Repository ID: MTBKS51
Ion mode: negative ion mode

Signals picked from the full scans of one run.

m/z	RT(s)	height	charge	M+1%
217.861	1147	1.8e1	-	-
146.933	1148	2.2e1	-	-
145.931	1148	1.2e1	-	-
190.877	1148	4.2e0	-	-
262.858	1148	1.4e1	-	-
178.977	1148	1.2e1	-	-
116.927	1149	1.4e1	-	-
132.859	1149	4.1e0	-	-
134.988	1149	1.2e1	-	-
346.788	1149	3.0e0	-	-
176.862	1149	3.0e0	-	-
129.882	1150	4.1e0	-	-
217.855	1150	1.8e1	-	-
118.988	1151	8.1e0	-	-
234.902	1151	3.0e0	-	-
729.632	1151	2.0e0	-	-
146.936	1152	2.2e1	-	-
101.951	1152	8.1e0	-	-
469.776	1152	8.1e0	-	-
162.977	1152	1.6e1	-	-
424.776	1152	7.1e0	-	-
160.884	1153	9.1e0	-	-
103.919	1153	1.5e1	-	-
147.902	1153	4.1e0	-	-
335.798	1153	3.0e0	-	-
174.949	1154	4.1e0	-	-
171.872	1154	3.0e0	-	-
206.969	1154	2.3e1	-	-
163.930	1154	5.1e0	-	-
173.869	1155	2.2e1	-	-
118.995	1155	9.1e0	-	-
100.954	1156	4.1e0	-	-
469.776	1156	8.1e0	-	-
142.936	1157	2.0e0	-	-
642.660	1157	2.0e0	-	-
162.982	1157	1.4e1	-	-
103.918	1157	1.2e1	-	-
134.988	1158	1.9e1	-	-
162.891	1158	1.5e1	-	-
346.803	1158	2.0e0	-	-
294.831	1158	6.1e0	-	-
105.936	1158	3.0e0	-	-
127.866	1158	2.0e0	-	-
306.793	1159	2.0e0	-	-
152.901	1160	8.0e0	-	-
114.936	1160	2.0e0	-	-
206.972	1160	2.5e1	-	-
158.887	1160	6.1e0	-	-
150.911	1160	3.0e0	-	-
190.922	1161	2.2e1	-	-
118.993	1161	1.1e1	-	-
156.894	1161	8.1e0	-	-
270.854	1161	5.1e0	-	-
229.016	1162	6.1e0	-	-
134.867	1162	4.1e0	-	-
620.021	1163	2.0e0	-	-
178.980	1164	9.1e0	-	-
104.927	1164	7.1e0	-	-
191.925	1164	3.0e0	-	-
145.926	1164	1.3e1	-	-
101.947	1164	4.1e0	-	-
537.680	1166	3.0e0	-	-
162.982	1166	1.9e1	-	-
132.866	1167	6.1e0	-	-
542.702	1167	3.0e0	-	-
